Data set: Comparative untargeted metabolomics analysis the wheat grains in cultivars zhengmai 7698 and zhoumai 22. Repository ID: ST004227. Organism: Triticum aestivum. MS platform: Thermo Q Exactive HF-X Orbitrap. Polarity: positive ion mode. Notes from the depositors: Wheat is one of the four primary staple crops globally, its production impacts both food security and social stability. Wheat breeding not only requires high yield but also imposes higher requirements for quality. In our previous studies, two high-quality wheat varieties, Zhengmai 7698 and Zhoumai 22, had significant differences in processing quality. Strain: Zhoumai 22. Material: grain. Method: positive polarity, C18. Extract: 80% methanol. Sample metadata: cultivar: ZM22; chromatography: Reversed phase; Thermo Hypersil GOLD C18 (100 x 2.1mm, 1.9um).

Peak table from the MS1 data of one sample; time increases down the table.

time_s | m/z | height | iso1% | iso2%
366 | 352.246 | 1.1e7 | 19 | -
366 | 139.112 | 8.6e6 | - | -
366 | 442.368 | 8.3e6 | 28 | -
366 | 459.284 | 4.9e6 | - | -
366 | 212.165 | 4.4e6 | - | -
366 | 231.063 | 4.2e6 | - | -
366 | 281.234 | 4.0e6 | - | -
367 | 349.198 | 2.8e7 | 20 | -
367 | 381.311 | 1.6e7 | 27 | -
367 | 358.228 | 8.7e6 | - | -
367 | 403.293 | 8.0e6 | 22 | -
367 | 351.178 | 5.0e6 | - | -
367 | 523.288 | 4.5e6 | - | -
367 | 236.072 | 1.6e7 | 10 | -
367 | 214.090 | 5.1e6 | - | -
368 | 347.183 | 1.9e7 | 20 | -
368 | 237.110 | 9.9e6 | - | -
368 | 214.180 | 5.4e6 | - | -
369 | 339.120 | 2.1e7 | 20 | -
369 | 439.100 | 4.6e6 | - | -
369 | 415.256 | 2.3e7 | 22 | 11
369 | 419.204 | 6.2e6 | 24 | -
370 | 181.122 | 2.6e7 | 12 | -
370 | 246.243 | 1.3e7 | 12 | -
370 | 671.361 | 1.1e7 | 39 | -
370 | 264.232 | 8.4e6 | 20 | -
370 | 151.075 | 5.9e6 | - | -
370 | 238.178 | 5.8e6 | - | -
370 | 399.322 | 5.6e6 | 24 | -
370 | 329.136 | 3.7e6 | - | -
371 | 399.261 | 2.2e7 | 25 | -
371 | 389.251 | 7.6e6 | 21 | -
371 | 439.328 | 4.7e6 | - | -
371 | 210.183 | 3.7e6 | - | -
372 | 235.130 | 1.3e7 | 12 | -
372 | 372.243 | 1.2e7 | 33 | -
372 | 525.100 | 7.3e6 | 30 | -
372 | 361.162 | 3.9e6 | - | -
372 | 195.138 | 3.8e6 | - | -
372 | 401.337 | 2.3e7 | 23 | -
372 | 405.225 | 2.2e7 | 24 | -
373 | 403.209 | 1.2e7 | 20 | -
373 | 177.088 | 1.0e7 | - | -
373 | 193.120 | 4.3e6 | - | -
373 | 209.115 | 1.3e7 | 11 | -
373 | 369.225 | 1.2e7 | 22 | -
373 | 373.197 | 7.4e6 | 19 | -
373 | 155.107 | 4.5e6 | - | -
373 | 339.253 | 4.4e6 | - | -
374 | 239.125 | 2.6e7 | 13 | -
374 | 367.179 | 5.1e6 | 28 | -
374 | 558.248 | 4.6e6 | - | -
374 | 461.299 | 4.5e6 | 30 | -
374 | 526.222 | 4.0e6 | - | -
374 | 261.108 | 3.9e6 | - | -
374 | 270.146 | 9.4e6 | 18 | -
374 | 321.167 | 5.4e6 | - | -
375 | 183.136 | 2.0e7 | - | -
375 | 437.216 | 1.5e7 | 25 | -
375 | 117.091 | 3.9e6 | - | -
376 | 425.251 | 2.5e7 | 23 | -
376 | 399.272 | 2.4e7 | 25 | -
376 | 325.274 | 2.1e7 | 24 | -
376 | 445.247 | 7.1e6 | 27 | -
376 | 539.282 | 5.8e6 | - | -
376 | 439.231 | 5.3e6 | - | -
376 | 415.256 | 1.5e7 | 25 | 18
376 | 255.157 | 8.0e6 | - | -
377 | 323.258 | 1.7e7 | 20 | -
377 | 333.167 | 3.8e6 | - | -
377 | 279.232 | 7.4e6 | 19 | -
377 | 371.210 | 5.9e6 | 21 | -
377 | 297.242 | 4.0e6 | - | -
378 | 309.131 | 6.1e6 | - | -
378 | 341.268 | 5.8e6 | 20 | -
378 | 376.246 | 5.5e6 | - | -
378 | 192.138 | 5.1e6 | - | -
378 | 214.120 | 4.5e6 | - | -
378 | 397.235 | 4.1e6 | - | -
378 | 297.186 | 3.9e6 | - | -
378 | 549.301 | 3.9e6 | 32 | -
378 | 411.271 | 3.8e6 | - | -
379 | 399.261 | 2.2e7 | 28 | -
379 | 359.269 | 1.6e7 | 25 | -
379 | 133.035 | 1.3e7 | - | -
379 | 149.023 | 1.1e7 | - | -
379 | 348.214 | 1.1e7 | 23 | -
379 | 163.039 | 9.0e6 | - | -
379 | 305.172 | 8.8e6 | 17 | -
379 | 166.120 | 8.6e6 | - | -
379 | 226.180 | 7.7e6 | - | -
379 | 233.151 | 7.0e6 | - | -
379 | 244.191 | 4.5e6 | - | -
379 | 288.155 | 4.0e6 | - | -
379 | 409.219 | 1.9e7 | 20 | -
379 | 181.050 | 5.9e6 | - | -
379 | 211.130 | 4.7e6 | - | -
380 | 251.125 | 2.5e7 | 13 | -
380 | 417.332 | 2.3e7 | 25 | -
380 | 181.122 | 1.4e7 | - | -
380 | 345.167 | 1.0e7 | 17 | -
380 | 225.146 | 5.0e6 | - | -
380 | 547.285 | 4.9e6 | 27 | -
380 | 383.288 | 4.1e6 | - | -
380 | 485.310 | 3.9e6 | - | -
380 | 267.097 | 2.3e7 | 15 | -
380 | 250.178 | 2.0e7 | 16 | -
380 | 293.106 | 1.2e7 | 16 | -
380 | 307.085 | 7.7e6 | - | -
380 | 325.132 | 5.3e6 | - | -
380 | 385.294 | 4.5e6 | - | -
380 | 243.097 | 4.2e6 | - | -
380 | 227.164 | 4.0e6 | - | -
380 | 199.133 | 3.8e6 | - | -
381 | 401.337 | 1.7e7 | - | -
381 | 375.212 | 1.6e7 | 20 | -
381 | 228.196 | 8.2e6 | - | -
382 | 369.194 | 1.0e7 | 30 | -
382 | 295.227 | 6.2e6 | - | -
382 | 329.172 | 2.7e7 | 20 | -
382 | 279.093 | 1.3e7 | 22 | -
382 | 301.075 | 1.3e7 | 28 | -
382 | 787.450 | 8.5e6 | 61 | -
382 | 289.179 | 7.1e6 | 24 | -
382 | 447.293 | 6.0e6 | - | -
383 | 765.467 | 1.5e7 | 49 | 12
383 | 408.285 | 1.4e7 | - | -
383 | 273.185 | 8.1e6 | 19 | -
383 | 344.258 | 7.5e6 | 20 | -
383 | 223.620 | 6.3e6 | 31 | -
383 | 466.229 | 6.2e6 | - | -
383 | 754.547 | 5.7e6 | 53 | -
383 | 422.259 | 3.9e6 | - | -
383 | 291.195 | 2.4e7 | 22 | -
383 | 414.215 | 1.3e7 | 26 | -
383 | 213.146 | 1.1e7 | - | -
383 | 213.067 | 8.2e6 | - | -
383 | 460.212 | 5.8e6 | - | -
383 | 221.584 | 5.7e6 | - | -
383 | 812.310 | 5.0e6 | 45 | -
383 | 245.093 | 4.8e6 | 31 | -
383 | 403.244 | 3.8e6 | - | -
384 | 477.149 | 1.4e7 | 32 | -
384 | 238.085 | 1.3e7 | 23 | -
384 | 455.155 | 1.1e7 | 34 | 21
384 | 410.152 | 9.4e6 | - | -
384 | 369.169 | 8.2e6 | - | -
384 | 599.240 | 7.4e6 | 75 | -
384 | 489.226 | 6.8e6 | 32 | -
384 | 281.102 | 6.3e6 | - | -
384 | 119.049 | 5.9e6 | - | -
384 | 739.402 | 5.1e6 | - | -
384 | 109.065 | 4.6e6 | - | -
384 | 102.288 | 3.9e6 | - | -
384 | 487.105 | 3.8e6 | - | -
384 | 267.123 | 2.9e7 | 18 | -
384 | 790.379 | 1.8e7 | 52 | 15
384 | 229.080 | 1.6e7 | 23 | -
384 | 493.114 | 1.1e7 | 25 | -
384 | 451.230 | 1.0e7 | 24 | -
384 | 773.356 | 8.8e6 | 41 | -
385 | 811.308 | 1.1e7 | - | -
385 | 435.284 | 6.7e6 | - | -
385 | 222.072 | 3.9e6 | - | -
386 | 275.089 | 9.0e6 | - | -
386 | 611.303 | 7.9e6 | 30 | -
386 | 195.102 | 6.3e6 | - | -
386 | 311.219 | 2.1e7 | 20 | -
386 | 291.268 | 8.7e6 | - | -
386 | 432.238 | 8.5e6 | 24 | -
387 | 450.290 | 2.8e7 | 29 | -
387 | 613.319 | 2.4e7 | 31 | -
387 | 511.324 | 8.8e6 | 43 | -
387 | 510.312 | 4.9e6 | - | -
387 | 321.242 | 1.3e7 | 22 | -
387 | 289.252 | 7.1e6 | 20 | -
387 | 410.341 | 4.2e6 | - | -
388 | 361.235 | 2.7e7 | 22 | -
388 | 180.136 | 2.1e7 | 10 | -
388 | 263.125 | 1.8e7 | 15 | -
388 | 365.316 | 1.2e7 | 20 | -
388 | 383.327 | 7.4e6 | 25 | -
388 | 405.309 | 6.6e6 | 28 | -
388 | 421.303 | 4.1e6 | - | -
388 | 509.308 | 1.7e7 | - | -
388 | 232.131 | 1.1e7 | - | -
388 | 253.141 | 9.2e6 | - | -
388 | 210.149 | 4.2e6 | - | -
389 | 363.250 | 1.6e7 | - | -
389 | 615.335 | 1.2e7 | 34 | -
389 | 242.211 | 1.1e7 | - | -
389 | 509.276 | 6.0e6 | 38 | -
389 | 759.377 | 3.9e6 | 45 | -
390 | 223.064 | 1.2e7 | - | -
390 | 446.363 | 6.8e6 | 31 | -
390 | 237.079 | 5.0e6 | - | -
390 | 687.355 | 4.0e6 | - | -
391 | 348.990 | 2.8e7 | 10 | 94
391 | 417.273 | 1.6e7 | 22 | -
391 | 352.984 | 8.3e6 | - | -
391 | 213.146 | 6.9e6 | - | -
391 | 265.053 | 5.7e6 | - | -
391 | 327.008 | 5.5e6 | - | -
391 | 329.005 | 5.1e6 | - | -
391 | 428.352 | 5.0e6 | - | -
391 | 179.107 | 1.8e7 | 14 | -
391 | 221.151 | 1.7e7 | 15 | -
391 | 241.141 | 5.9e6 | - | -
391 | 322.106 | 4.7e6 | - | -
392 | 407.240 | 2.5e7 | 26 | -
392 | 239.162 | 1.1e7 | 13 | -
393 | 412.357 | 2.2e7 | 28 | -
393 | 527.319 | 1.5e7 | - | -
393 | 375.322 | 1.2e7 | 20 | -
393 | 247.130 | 9.2e6 | 16 | -
393 | 344.258 | 8.5e6 | 26 | -
393 | 787.450 | 8.4e6 | 55 | 16
393 | 389.277 | 5.8e6 | - | -
393 | 397.305 | 2.9e7 | 24 | -
393 | 134.996 | 1.1e7 | - | -
393 | 458.363 | 8.7e6 | 32 | -
394 | 205.120 | 1.7e7 | 12 | -
394 | 183.138 | 1.0e7 | - | -
394 | 437.193 | 2.1e7 | 27 | -
394 | 419.288 | 1.9e7 | 24 | -
394 | 261.146 | 1.2e7 | 15 | -
394 | 440.352 | 6.8e6 | 34 | -
394 | 359.327 | 6.1e6 | - | -
394 | 223.167 | 5.2e6 | - | -
395 | 529.334 | 6.8e6 | 29 | -
395 | 363.301 | 2.2e7 | 27 | -
395 | 441.330 | 4.4e6 | 30 | -
395 | 235.132 | 4.3e6 | - | -
396 | 257.115 | 1.3e7 | 17 | -
396 | 311.185 | 1.1e7 | 18 | -
396 | 253.177 | 8.9e6 | - | -
396 | 355.150 | 6.4e6 | - | -
396 | 419.348 | 4.0e6 | - | -
397 | 337.235 | 2.4e7 | 21 | -
397 | 309.205 | 1.0e7 | - | -
397 | 292.188 | 4.3e6 | - | -
397 | 209.118 | 4.1e6 | - | -
397 | 406.352 | 1.2e7 | 27 | -
397 | 332.219 | 7.9e6 | - | -
397 | 180.136 | 7.2e6 | - | -
398 | 349.198 | 2.6e7 | 21 | -
398 | 293.211 | 2.4e7 | 18 | -
398 | 334.235 | 1.8e7 | 21 | -
398 | 256.263 | 1.7e7 | 19 | -
398 | 249.110 | 1.6e7 | 13 | -
398 | 384.308 | 1.2e7 | 19 | -
398 | 237.112 | 7.7e6 | - | -
398 | 149.023 | 7.4e6 | - | -
398 | 381.195 | 5.8e6 | 24 | -
398 | 423.178 | 5.3e6 | 30 | -
398 | 255.065 | 5.1e6 | - | -
398 | 181.050 | 4.1e6 | - | -
398 | 275.200 | 1.5e7 | 16 | -
398 | 355.185 | 1.4e7 | 20 | -
398 | 299.161 | 6.1e6 | - | -
398 | 334.295 | 4.3e6 | - | -
399 | 317.172 | 1.5e7 | 19 | -
399 | 277.179 | 7.5e6 | 20 | -
399 | 339.154 | 3.9e6 | - | -
400 | 350.230 | 1.3e7 | 22 | -
400 | 308.219 | 7.7e6 | 14 | -
400 | 263.125 | 7.6e6 | - | -
400 | 271.188 | 5.0e6 | - | -
400 | 276.193 | 4.4e6 | - | -
400 | 174.128 | 3.9e6 | - | -
400 | 272.258 | 3.8e6 | - | -
400 | 277.072 | 2.2e7 | - | -
400 | 277.216 | 1.3e7 | 20 | -
400 | 237.146 | 1.1e7 | - | -
400 | 249.182 | 1.1e7 | 15 | -
400 | 357.201 | 8.7e6 | 22 | -
400 | 295.226 | 6.6e6 | 20 | -
400 | 211.130 | 5.1e6 | - | -
401 | 290.269 | 2.4e7 | 18 | -
401 | 460.378 | 1.3e7 | 29 | -
401 | 423.319 | 6.2e6 | - | -
401 | 149.096 | 2.1e7 | - | -
401 | 291.195 | 1.7e7 | 22 | -
401 | 353.170 | 1.1e7 | - | -
401 | 442.367 | 8.8e6 | 35 | -
401 | 379.179 | 4.1e6 | - | -
402 | 393.224 | 1.2e7 | 21 | -
402 | 120.089 | 8.5e6 | - | -
402 | 383.326 | 5.1e6 | - | -
402 | 401.337 | 4.2e6 | - | -
402 | 644.451 | 9.9e6 | 36 | -
402 | 221.585 | 4.2e6 | - | -
403 | 227.083 | 1.2e7 | 22 | -
403 | 267.157 | 8.8e6 | - | -
403 | 236.088 | 6.1e6 | 38 | -
403 | 367.332 | 5.2e6 | - | -
404 | 434.185 | 2.3e7 | 64 | -
404 | 135.080 | 2.3e7 | 11 | -
404 | 505.181 | 2.2e7 | 24 | -
404 | 281.138 | 2.2e7 | 20 | -
404 | 823.329 | 1.5e7 | 49 | 17
404 | 252.101 | 1.3e7 | 32 | -
404 | 521.146 | 1.3e7 | 23 | -
404 | 483.186 | 9.2e6 | 41 | 19
404 | 245.081 | 8.3e6 | - | -
404 | 287.091 | 6.5e6 | - | -
404 | 397.200 | 5.7e6 | 26 | -
404 | 115.054 | 5.1e6 | - | -
404 | 531.273 | 4.8e6 | - | -
404 | 422.168 | 4.5e6 | - | -
404 | 295.118 | 4.5e6 | - | -
404 | 227.070 | 4.4e6 | - | -
404 | 514.315 | 3.9e6 | 32 | -
404 | 243.096 | 2.7e7 | 24 | -
404 | 460.269 | 1.3e7 | 32 | -
404 | 867.371 | 1.3e7 | 55 | 21
404 | 846.441 | 1.1e7 | 48 | -
404 | 369.263 | 6.4e6 | 18 | -
404 | 107.086 | 5.2e6 | - | -
404 | 259.109 | 5.1e6 | 32 | -
404 | 117.070 | 4.6e6 | - | -
404 | 599.340 | 4.1e6 | - | -
404 | 589.134 | 4.1e6 | 29 | -
405 | 249.110 | 2.4e7 | 12 | -
405 | 385.342 | 9.5e6 | 24 | -
405 | 355.245 | 5.5e6 | - | -
405 | 437.248 | 7.2e6 | - | -
405 | 278.209 | 6.8e6 | - | -
405 | 456.168 | 4.8e6 | - | -
405 | 437.016 | 3.8e6 | - | -
406 | 265.178 | 1.4e7 | 18 | -
406 | 253.141 | 6.2e6 | - | -
406 | 287.162 | 2.9e7 | 18 | -
407 | 414.373 | 2.8e7 | 29 | -
407 | 414.236 | 1.9e7 | 27 | -
407 | 428.389 | 8.5e6 | 39 | -
407 | 170.096 | 7.3e6 | - | -
407 | 259.130 | 6.5e6 | - | -
407 | 285.144 | 5.8e6 | - | -
407 | 392.254 | 4.8e6 | 35 | -
407 | 428.353 | 4.7e6 | 31 | -
407 | 419.289 | 4.1e6 | 24 | -
408 | 397.305 | 1.8e7 | 19 | -
408 | 375.322 | 8.0e6 | 22 | -
408 | 425.250 | 5.0e6 | - | -
408 | 395.289 | 4.6e6 | - | -
408 | 319.188 | 1.8e7 | 22 | -
408 | 134.996 | 1.2e7 | - | -
409 | 363.300 | 2.3e7 | 24 | -
409 | 424.357 | 1.4e7 | 25 | -
409 | 416.389 | 6.8e6 | 33 | -
409 | 294.204 | 4.8e6 | 29 | -
409 | 817.497 | 4.5e6 | 44 | -
409 | 315.156 | 8.3e6 | 20 | -
409 | 289.141 | 5.1e6 | - | -
410 | 275.161 | 4.2e6 | - | -
411 | 239.664 | 2.2e7 | - | -
411 | 273.109 | 1.5e7 | 19 | -
411 | 367.246 | 7.6e6 | 19 | -
411 | 449.282 | 7.3e6 | - | -
411 | 373.211 | 1.4e7 | 18 | 29
411 | 434.259 | 9.4e6 | 25 | -
411 | 149.060 | 8.9e6 | - | -
411 | 309.122 | 7.8e6 | - | -
411 | 181.122 | 7.6e6 | - | -
411 | 463.298 | 7.0e6 | - | -
411 | 311.080 | 5.9e6 | - | -
411 | 448.275 | 5.8e6 | - | -
411 | 762.504 | 5.3e6 | - | -
411 | 121.028 | 5.2e6 | - | -
411 | 304.299 | 4.8e6 | - | -
411 | 478.522 | 4.6e6 | - | -
411 | 217.084 | 3.9e6 | - | -
411 | 477.313 | 3.8e6 | - | -
411 | 476.305 | 3.7e6 | - | -
412 | 203.104 | 4.7e6 | - | -
412 | 327.122 | 4.2e6 | - | -
412 | 331.104 | 3.7e6 | - | -
413 | 251.162 | 6.1e6 | - | -
414 | 310.271 | 2.0e7 | 18 | -
414 | 353.268 | 1.2e7 | 27 | -
414 | 310.235 | 6.9e6 | 17 | -
414 | 332.316 | 6.7e6 | 23 | -
414 | 371.279 | 2.1e7 | 21 | -
414 | 336.251 | 1.9e7 | 24 | -
414 | 473.242 | 6.9e6 | 30 | -
414 | 421.255 | 3.9e6 | - | -
415 | 353.200 | 2.5e7 | 20 | -
415 | 297.242 | 1.9e7 | 24 | -
415 | 315.253 | 9.1e6 | 22 | -
415 | 261.221 | 7.9e6 | 18 | -
415 | 347.183 | 6.2e6 | - | -
415 | 385.225 | 5.1e6 | - | -
415 | 427.245 | 4.7e6 | 23 | -
415 | 347.125 | 3.9e6 | - | -
415 | 278.209 | 7.0e6 | 20 | -
416 | 206.152 | 9.5e6 | - | -
416 | 184.170 | 9.1e6 | - | -
417 | 390.261 | 4.1e6 | - | -
418 | 288.148 | 7.9e6 | 14 | -
